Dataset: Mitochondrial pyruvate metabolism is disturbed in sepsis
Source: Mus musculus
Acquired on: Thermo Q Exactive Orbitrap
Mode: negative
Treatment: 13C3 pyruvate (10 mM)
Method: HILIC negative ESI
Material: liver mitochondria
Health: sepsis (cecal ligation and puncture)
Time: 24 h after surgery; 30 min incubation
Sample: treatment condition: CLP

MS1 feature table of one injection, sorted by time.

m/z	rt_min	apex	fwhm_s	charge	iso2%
85.030	14.01	2.7e6	35	-	-
89.043	14.01	1.4e6	16	-	-
188.056	14.03	8.2e6	5	-	-
134.036	14.03	6.4e6	17	-	-
165.059	14.03	5.3e5	16	-	-
129.019	14.04	1.1e7	22	1	-
197.043	14.04	2.6e6	32	-	-
132.029	14.05	8.6e5	16	-	-
167.066	14.07	1.5e6	14	-	-
150.040	14.08	5.2e6	20	-	-
116.929	14.09	1.4e7	5	-	-
163.025	14.09	5.8e5	41	-	-
133.017	14.09	4.7e5	9	-	-
212.075	14.10	1.6e7	14	-	-
214.181	14.10	6.4e6	156	-	-
341.243	14.10	1.3e6	111	1	-
154.051	14.10	5.2e5	27	-	-
145.014	14.11	1.0e7	6	-	-
202.108	14.11	9.0e6	7	-	-
148.033	14.12	1.6e6	25	-	-
151.043	14.12	1.5e6	21	-	-
174.041	14.12	7.6e5	24	-	-
254.103	14.15	2.1e6	46	1	-
169.012	14.15	8.9e5	43	-	-
215.184	14.15	8.4e5	153	-	-
155.002	14.19	6.3e6	50	-	-
130.087	14.19	7.0e5	67	-	-
129.092	14.20	9.8e5	96	-	-
182.118	14.22	5.5e5	95	-	-
170.046	14.23	4.8e5	22	-	-
286.165	14.24	6.8e5	144	-	-
130.944	14.25	8.8e6	34	-	-
161.046	14.25	7.9e6	57	-	-
131.035	14.25	6.6e6	41	1	-
127.001	14.25	1.5e6	144	-	-
131.071	14.25	1.2e6	65	-	-
94.981	14.26	2.6e6	311	-	-
147.012	14.27	1.2e6	21	-	-
101.024	14.28	1.6e7	27	-	-
116.929	14.33	1.4e7	2	-	-
186.973	14.33	7.3e5	135	-	-
150.031	14.34	1.7e6	16	-	-
193.028	14.34	8.4e5	50	-	-
149.009	14.34	7.9e5	24	-	-
147.021	14.35	4.6e6	15	-	-
102.028	14.35	1.4e6	26	-	-
149.028	14.35	1.3e6	16	-	-
148.024	14.35	1.2e6	18	-	-
96.960	14.36	9.2e6	35	-	-
260.149	14.36	5.3e5	134	-	-
270.134	14.38	5.5e5	40	-	-
166.996	14.39	2.9e6	26	-	-
299.920	14.42	6.0e5	17	-	-
135.030	14.44	4.8e5	24	-	-
212.075	14.45	1.6e7	4	-	-
116.928	14.46	1.4e7	9	-	-
238.108	14.46	8.6e5	183	-	-
118.999	14.47	1.2e6	23	-	-
101.024	14.48	1.5e7	3	-	-
244.939	14.49	1.5e6	23	-	-
276.965	14.50	7.9e5	13	-	-
200.949	14.50	6.0e5	23	-	-
346.054	14.51	1.2e6	18	-	-
212.075	14.52	1.5e7	4	-	-
242.176	14.52	5.0e5	81	-	-
173.082	14.54	5.0e6	47	-	-
201.077	14.56	9.4e5	29	-	-
130.944	14.60	8.6e6	13	-	-
116.928	14.61	1.4e7	2	-	-
90.995	14.61	8.4e5	5	-	-
165.050	14.61	6.4e5	17	-	-
155.071	14.62	1.2e7	26	-	-
183.060	14.62	1.8e6	17	-	-
124.040	14.62	6.5e5	58	-	-
173.009	14.62	5.3e5	25	-	-
175.097	14.64	7.2e6	15	-	-
97.066	14.64	6.4e5	45	-	-
116.928	14.68	1.2e7	5	-	-
111.082	14.68	6.9e6	20	-	-
90.995	14.69	1.0e6	5	-	-
175.097	14.71	8.9e6	5	-	-
149.064	14.71	3.0e6	18	-	-
151.071	14.71	1.7e6	18	-	-
580.046	14.71	1.1e6	24	-	-
212.075	14.72	1.6e7	6	-	-
147.057	14.72	4.9e6	19	-	-
559.068	14.72	2.7e6	18	1	-
150.067	14.72	2.0e6	20	-	-
156.067	14.72	9.3e5	55	-	-
181.040	14.72	5.3e5	7	-	-
312.995	14.75	7.8e5	17	-	-
148.061	14.76	6.7e5	16	-	-
175.097	14.77	8.5e6	6	-	-
163.034	14.80	3.8e6	9	-	-
170.991	14.80	5.7e5	38	-	-
130.944	14.81	7.5e6	3	-	-
180.041	14.81	5.4e6	10	-	-
145.051	14.81	4.0e6	44	-	-
88.988	14.82	1.1e7	37	-	-
113.061	14.82	1.1e6	55	-	-
217.966	14.83	1.1e6	22	-	-
141.017	14.86	1.5e7	3	-	-
145.051	14.86	4.2e6	18	-	-
280.969	14.86	2.2e6	22	-	-
90.995	14.86	5.5e5	8	-	-
440.049	14.88	4.2e6	20	1	46
89.016	14.88	6.7e5	29	-	-
382.099	14.88	5.8e5	17	-	-
363.095	14.89	2.3e6	17	-	-
71.014	14.89	7.8e5	124	-	-
117.033	14.89	5.8e5	21	-	-
293.021	14.89	4.9e5	18	-	-
155.071	14.90	1.2e7	6	-	-
161.046	14.90	6.5e6	7	-	-
180.041	14.90	6.2e6	7	-	-
155.002	14.90	5.9e6	7	-	-
118.041	14.90	5.1e6	22	-	-
163.034	14.90	5.0e6	13	-	-
203.027	14.90	4.6e6	22	-	-
147.030	14.90	1.6e6	7	-	-
97.029	14.92	1.8e6	35	-	-
200.129	14.96	1.8e6	80	1	-
181.042	14.96	1.0e6	5	-	-
224.056	14.97	1.8e6	32	1	-
175.097	14.97	7.8e6	10	-	-
184.985	14.98	9.9e5	17	-	-
112.085	14.98	6.1e5	44	-	-
155.071	15.01	1.3e7	25	1	-
116.929	15.01	1.3e7	13	-	-
111.082	15.01	7.8e6	28	-	-
181.049	15.01	5.6e5	8	-	-
175.097	15.05	1.0e7	5	-	-
116.928	15.07	1.3e7	3	-	-
147.030	15.07	1.6e6	9	-	-
113.022	15.07	1.0e6	140	-	-
175.097	15.08	1.0e7	2	1	-
99.006	15.08	4.8e5	137	-	-
205.035	15.10	1.6e6	24	-	-
402.994	15.10	5.5e5	22	-	-
164.092	15.11	6.7e5	23	-	-
116.928	15.12	1.4e7	3	-	-
145.087	15.12	1.0e7	20	-	-
147.030	15.16	1.8e6	5	-	-
90.019	15.17	1.3e7	34	-	-
103.040	15.21	6.5e6	132	-	-
159.066	15.21	1.8e6	70	-	-
116.928	15.23	1.5e7	10	-	-
177.040	15.23	1.2e6	47	-	-
592.319	15.23	4.9e5	21	-	-
185.009	15.23	1.1e6	19	-	-
101.024	15.24	8.2e6	182	-	-
155.002	15.24	6.4e6	175	-	-
208.134	15.24	2.8e6	85	1	-
223.019	15.24	8.3e5	151	-	-
240.160	15.24	7.9e5	61	-	-
379.069	15.24	5.1e5	19	-	-
300.180	15.27	9.8e5	68	-	-
147.030	15.28	1.8e6	8	-	-
140.035	15.29	7.1e5	32	-	-
244.155	15.30	5.8e5	136	-	-
147.030	15.32	1.7e6	8	-	-
186.113	15.33	1.5e6	110	1	-
200.092	15.37	3.1e6	43	-	-
136.077	15.37	6.7e5	135	-	-
243.134	15.40	5.2e5	23	-	-
145.087	15.42	1.0e7	10	-	-
145.087	15.48	9.8e6	15	1	-
143.035	15.48	6.9e6	12	-	-
228.123	15.48	2.2e6	37	-	-
125.061	15.49	2.8e6	39	-	-
127.076	15.49	1.8e6	120	-	-
272.113	15.50	1.6e6	36	1	-
254.060	15.50	7.7e5	25	-	-
130.944	15.54	1.0e7	45	-	-
664.117	15.54	9.0e5	24	-	-
219.050	15.57	7.0e5	53	-	-
572.080	15.58	1.2e6	22	-	-
141.017	15.62	1.4e7	7	-	-
280.158	15.62	1.7e6	33	-	-
144.038	15.62	5.5e5	31	-	-
99.045	15.63	2.1e6	35	1	-
170.119	15.74	2.5e6	129	1	-
141.017	15.75	1.4e7	7	-	-
130.944	15.75	1.2e7	16	-	-
143.035	15.75	8.4e6	15	-	-
161.045	15.75	6.6e6	37	-	-
121.029	15.75	4.9e6	48	-	-
101.061	15.76	9.6e5	62	-	-
226.072	15.77	2.2e6	33	-	-
286.238	15.78	6.0e5	56	-	-
143.035	15.81	6.6e6	12	-	-
161.009	15.81	5.7e5	23	-	-
173.009	15.82	4.6e6	26	1	20
263.139	15.83	1.4e6	24	-	-
99.082	15.84	8.4e5	56	-	-
141.017	15.90	1.1e7	3	-	-
172.098	15.92	4.9e6	20	-	-
426.021	15.92	4.1e6	22	1	-
130.944	15.94	1.1e7	5	-	-
141.017	15.98	1.2e7	8	-	-
